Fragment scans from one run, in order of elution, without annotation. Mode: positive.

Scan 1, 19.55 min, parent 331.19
313.0807	100
285.2700	19
295.0967	15
253.0416	12
271.2202	8
314.1735	7
269.2903	7
255.0663	6
267.1527	6
242.9263	5
288.8750	5
299.0238	5
301.0941	4
261.1255	4
215.1194	4
303.0761	4
221.0747	4
151.0474	4
280.9223	4
175.1001	3
203.0263	3
240.9224	3
275.2013	3
287.1288	3
235.2195	2
217.0324	2
233.1440	2
199.0772	2
283.0749	2
273.2406	2

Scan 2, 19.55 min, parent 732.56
714.9160	100
605.3297	87
671.2054	46
714.2944	46
696.4611	41
687.2423	36
669.8799	36
476.5435	30
464.8705	29
652.3571	29
257.1292	28
477.4428	27
636.7512	26
519.3284	19
454.2401	19
697.0353	17
698.9697	16
689.2451	15
340.0821	14
670.4715	14
703.1976	14
561.5051	13
614.3714	12
604.8113	12
700.7440	12
287.3564	6
668.8821	6
337.0313	6
510.0393	6
679.3871	4
359.0381	3
678.0834	2

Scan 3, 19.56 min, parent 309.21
291.0457	100
263.1391	18
273.2075	14
281.1567	8
265.2198	7
277.2058	6
221.0473	5
231.2043	5
254.8762	4
291.9070	3
223.2257	3
232.1836	3
199.1705	3
249.2738	3
250.0997	3
266.8282	3
290.3262	3
240.9706	3
253.1111	3
235.1821	2
267.3296	2
264.2826	2
219.2611	2
165.0620	2
274.2627	2
180.8936	2

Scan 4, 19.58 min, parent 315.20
297.1277	100
269.0869	15
279.0498	11
287.1813	9
241.0384	6
251.1749	5
283.0313	5
273.1267	4
187.1077	4
237.1944	3
231.0811	3
159.1665	3
271.0355	3
255.1427	3
185.0215	2
257.1072	2
209.1179	2

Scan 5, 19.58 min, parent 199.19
181.0074	100
157.0058	24
182.0780	23
171.0353	16
157.9115	11
143.0064	11
184.0293	11
121.1146	10
101.0795	10
138.9704	9
97.0512	9
68.9054	9
163.0630	9
111.0480	8
84.0614	8
167.0138	8
124.9905	8
114.9979	8
152.8965	8
153.9379	7
83.0121	6
72.0495	6
109.8715	5
98.0020	4
129.1445	4
108.0501	4
136.9290	4
80.9421	4
127.0584	4
93.9357	3
155.9293	3
111.9776	3
127.9542	3
161.0763	2
149.0778	2
93.1277	2

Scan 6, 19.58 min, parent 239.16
221.0402	100
165.0461	16
193.0671	15
197.0831	14
179.0231	11
211.1390	10
147.0900	10
203.1698	7
175.2115	6
137.1727	5
182.9874	4
221.9234	4
195.0827	4
207.0282	3
212.1080	3
154.8091	3
163.1253	3
226.9469	3
125.1595	3
208.9681	2
181.0482	2
121.0742	2

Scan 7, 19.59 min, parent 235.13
217.1034	100
123.0608	93
179.0448	39
193.1161	31
188.9899	29
175.0183	22
207.2192	16
198.9585	7
191.1210	7
190.0230	7
80.9501	7
218.1909	7
133.1185	5
163.0697	5
160.9188	5
150.9957	5
147.1819	4
177.0150	4
135.1673	4
192.1474	4
177.9180	3
203.0374	3
176.0064	3
164.2105	3
105.0494	3
200.9237	2
133.9256	2
219.9053	2
121.1168	2

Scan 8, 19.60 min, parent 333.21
315.1720	100
287.2702	22
297.1480	21
273.0941	11
289.2269	11
259.1121	5
217.2083	5
305.2652	4
241.1966	4
269.2281	4
261.1487	4
225.0778	4
213.1666	4
316.0992	4
164.9382	3
291.3474	3
229.2856	3
300.7706	3
205.0380	3
231.1105	3
271.3184	3
275.1150	3
255.2861	3
193.2005	3
277.2104	3
191.0943	2
232.9888	2
276.0998	2
245.2327	2
215.0453	2
251.1280	2

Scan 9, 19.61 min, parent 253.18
235.1156	100
225.2242	18
206.9999	14
211.1527	11
236.0374	11
216.9419	9
196.9743	8
193.0652	7
221.0047	6
195.0030	6
157.1154	5
209.1140	5
122.9358	5
189.2092	5
178.9650	5
137.1362	4
191.0269	4
139.0466	4
166.9601	3
161.1749	3
199.2154	3
169.1269	3
193.9719	3
209.9569	3
175.1232	2
171.1061	2
181.1022	2
151.1920	2

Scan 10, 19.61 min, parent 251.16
233.0717	100
205.0291	19
209.0956	7
234.0188	6
223.0351	6
191.0789	6
207.1033	5
229.9722	4
180.9512	4
192.0861	4
206.0971	4
123.1037	3
166.9438	3
110.9971	3
171.8099	2
189.0447	2

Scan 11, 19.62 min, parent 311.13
293.0301	100
265.2429	30
283.0570	16
275.0241	13
251.0441	11
269.0286	9
198.1055	8
294.0202	7
211.2557	6
253.2043	6
267.0565	5
137.1580	5
237.0239	4
223.0856	4
279.1169	4
247.1732	4
249.2228	4
195.1614	3
266.2924	3
183.9970	3
199.1031	3
232.9024	2
269.9914	2
228.9860	2
241.1650	2
239.2888	2
256.3198	2

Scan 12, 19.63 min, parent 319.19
301.1319	100
273.0491	16
282.9803	16
259.1201	11
255.1756	6
302.2006	6
277.2387	6
257.1707	6
215.2005	4
291.0937	4
263.0936	3
265.1469	3
231.2543	3
195.1716	3
232.2075	3
217.2586	3
245.0782	3
241.0961	3
181.2038	3
274.9763	2

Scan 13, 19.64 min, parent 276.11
258.0622	100
216.1207	12
247.8450	7
219.9247	6
232.1321	6
211.9868	6
256.0637	5
259.0193	5
261.0173	5
170.0956	5
160.0133	5
216.9414	4
230.2635	4
186.1181	4
231.1230	4
198.0598	4
219.2020	4
178.0752	3
244.2068	3
135.0331	3
171.0394	3
208.1546	3
199.9707	3
240.2058	3
241.0642	3
138.0892	2
234.2263	2

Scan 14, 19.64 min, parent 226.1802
208.0623	100
180.0501	16
166.0347	13
190.1698	10
183.0370	9
197.9833	8
209.2078	7
152.0299	6
140.0196	4
136.9346	4
168.1971	4
122.9781	3
164.0995	3
195.9491	3
194.2449	2
170.1172	2
211.1046	2
181.1193	2

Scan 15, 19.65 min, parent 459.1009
441.1273	100
423.1451	23
440.2587	22
413.0679	17
331.0876	14
415.2438	12
395.2115	9
273.2279	8
313.2653	6
422.0988	6
442.1804	6
414.5036	5
397.4496	5
283.0206	4
418.2729	4
257.2926	4
414.0001	4
351.0556	4
398.1801	3
340.3706	3
201.9675	3
399.3525	3
431.3193	3
378.2346	3
305.3221	3
344.2896	3
387.2744	3
322.2112	2
341.0824	2
429.0022	2
285.1609	2
299.2206	2
388.2151	2
382.3207	2

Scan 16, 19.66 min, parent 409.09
281.1680	100
391.0674	69
231.0455	17
390.2015	16
363.1462	14
349.2193	13
373.1475	12
177.0523	11
345.1078	8
175.0914	7
203.1169	7
282.2966	7
381.0718	6
346.1741	5
163.1108	5
147.1583	5
327.2565	5
347.1606	4
289.1300	4
392.1818	4
365.3850	4
329.2373	4
151.0427	3
364.2112	3
168.9374	3
263.0270	3
167.0188	3
348.3013	3
134.8540	3
224.9180	3
267.2143	3
332.2332	3
235.1916	2
366.2935	2
165.1597	2
199.2058	2

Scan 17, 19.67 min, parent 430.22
412.2060	100
394.0881	22
384.2112	14
411.1775	14
191.1142	8
385.1383	7
368.2212	6
222.0550	6
275.9178	6
413.0660	6
366.1686	5
330.2732	5
219.9655	5
348.1766	5
376.3067	4
386.1720	4
350.3029	4
294.1139	4
306.1971	4
356.1168	4
303.0088	3
289.9872	3
248.1944	3
284.0868	3
192.0865	2
393.3687	2
349.0132	2
278.2453	2
174.0493	2
260.2191	2
257.9668	2
395.0444	2

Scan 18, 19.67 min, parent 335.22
317.1012	100
299.1202	19
289.1836	10
275.0692	7
271.1410	7
307.2521	6
247.1016	6
293.2696	6
273.2183	6
253.1284	5
215.0483	4
318.1118	4
243.2355	4
191.1608	3
237.2939	3
257.0424	3
279.1032	3
263.0996	3
303.1433	3
229.1365	3
290.1057	3
277.0840	3
185.1180	2
208.2260	2
291.0605	2
281.1535	2
249.1035	2
204.9222	2

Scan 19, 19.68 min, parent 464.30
446.1978	100
428.1711	51
447.1488	13
429.1484	9
421.1216	9
401.0963	7
419.1736	7
418.2367	7
400.1812	6
445.1870	6
318.0683	4
405.0801	3
239.2021	3
441.3340	3
336.1820	3
364.2855	3
367.1455	3
361.1025	2

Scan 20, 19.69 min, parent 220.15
149.0229	100
167.0503	90
184.0877	80
202.0258	13
109.1360	11
121.0186	10
110.9503	10
107.0303	9
94.9214	8
113.9525	7
96.9510	6
128.0842	5
82.9931	5
80.9525	5
203.0842	4
93.0539	4
125.0252	4
204.1062	3
142.1187	3
123.1213	3
192.0417	2
100.0316	2

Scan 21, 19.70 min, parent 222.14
149.0825	100
167.0164	90
184.2145	71
204.0977	52
180.0700	17
148.0263	13
120.8949	10
114.0096	10
80.9916	9
178.1487	9
194.0915	9
151.0956	9
176.1599	9
127.9683	8
93.0728	8
111.0652	7
129.9916	7
107.0147	6
109.0187	6
205.1031	5
166.0602	5
82.9942	5
162.0762	4
168.2098	4
181.0075	4
163.1108	3
179.0232	3
186.2386	3
177.1537	3
187.1029	3
207.2512	3
97.9027	3
212.1979	2
198.9692	2
125.0742	2
111.9975	2

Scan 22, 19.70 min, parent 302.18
232.0765	100
284.0544	70
256.1194	47
186.1446	22
215.0055	18
285.0817	8
274.1714	6
260.1680	5
283.1540	5
216.9790	4
258.2993	4
259.1973	3
256.7865	3
228.0635	3
287.2150	3
168.9953	3
270.0716	2
191.9992	2
242.0459	2

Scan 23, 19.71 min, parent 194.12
166.0083	100
179.0260	15
176.0677	13
152.9808	6
135.0075	4
150.1255	4
124.0715	2
152.1007	2
148.1602	2

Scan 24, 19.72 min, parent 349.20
331.1745	100
303.0412	18
288.9825	15
313.3723	14
332.2151	7
312.6673	4
258.9363	4
295.1375	4
321.1739	4
305.2286	3
247.0872	3
306.8668	3
219.0444	3
205.1086	3
270.3060	3
225.0303	3
285.0379	3
215.0394	3
286.2072	2
233.0423	2
221.0972	2
175.0439	2
222.1823	2
307.3690	2
277.1808	2
287.2432	2

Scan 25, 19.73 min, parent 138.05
95.9794	100
110.0347	36
119.9184	18
121.0173	17
96.9559	13
93.0135	8
94.8948	7
68.9741	4
100.1113	2

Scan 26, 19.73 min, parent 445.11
430.1706	100
427.1724	91
426.0714	36
431.0836	29
409.0927	28
415.0525	19
399.0406	15
400.2542	15
408.0218	12
428.1729	7
401.8307	6
317.1760	5
380.8959	5
301.1277	5
364.1006	5
391.1870	4
429.1003	4
203.1401	4
413.0203	4
398.2934	4
382.0221	4
300.2534	4
317.8185	4
334.8443	3
234.9869	3
417.3557	3
383.2806	3
401.2394	3
201.1967	3
211.1182	3
313.0954	3
407.1909	3
351.1998	3
273.2451	3
363.2519	3
410.2731	3

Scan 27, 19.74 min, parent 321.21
303.1091	100
285.1084	21
275.0791	20
257.1976	7
277.1294	5
259.2499	5
261.2150	5
235.2801	4
271.1390	4
223.0516	4
276.1919	4
207.1788	4
233.2136	3
201.1046	3
215.1710	3
195.1681	3
189.1771	3
190.9808	3
194.1033	3
231.2278	3
205.0655	3
289.3152	2
293.1498	2
304.1686	2
227.0925	2
239.9807	2
208.8802	2
249.1519	2

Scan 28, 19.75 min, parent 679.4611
661.0224	100
643.0905	28
533.1972	21
637.6696	19
543.4022	18
383.1312	17
553.3403	16
622.1815	14
358.9719	14
596.9648	13
405.2514	13
629.4001	13
387.1577	10
563.4183	10
528.3278	10
661.9283	9
456.1522	9
427.4020	9
632.9023	8
599.5070	8
545.4633	8
662.5341	8
635.2458	8
551.3229	7
513.1815	7
582.4656	7
448.4107	7
636.3336	6
621.4708	5
633.4481	5
648.9095	5
209.1984	5
659.2549	4
399.0376	4
277.0388	4
604.1155	4

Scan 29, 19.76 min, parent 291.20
273.0926	100
245.1972	13
255.1403	12
229.0601	8
249.1077	8
247.1148	7
217.1491	7
263.1167	7
235.0988	6
274.0637	6
246.1635	6
231.0452	5
259.2279	4
219.1026	4
161.0602	3
263.9684	3
187.0900	3
133.0883	3
173.2224	3
194.9525	3
207.2400	2
276.2343	2
215.0212	2
189.0222	2
211.1772	2
227.1935	2

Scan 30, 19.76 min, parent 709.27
691.2556	100
581.3228	48
709.2762	45
673.2888	33
665.0599	24
647.0880	20
599.1762	19
582.3948	16
655.2838	15
665.8462	13
414.9701	12
494.1694	12
319.2223	11
692.2214	10
567.0723	8
646.3419	8
606.8164	8
423.2449	7
217.1666	6
399.2959	6
610.0798	6
590.9457	5
664.2122	5
487.3584	4
661.4620	4
624.9589	4
592.7979	4
547.4644	3
650.7246	3
545.2913	3
627.3766	2

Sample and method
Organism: Ircinia campana
Acquired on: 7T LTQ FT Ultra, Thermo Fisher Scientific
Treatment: inhalant reef water
Setting: near-shore hard bottom reef
Material: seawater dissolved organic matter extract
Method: reverse phase LC, positive ESI, FT-ICR
Dataset: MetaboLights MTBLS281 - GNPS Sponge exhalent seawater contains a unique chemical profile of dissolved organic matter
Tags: Coral reef sea water
MassIVE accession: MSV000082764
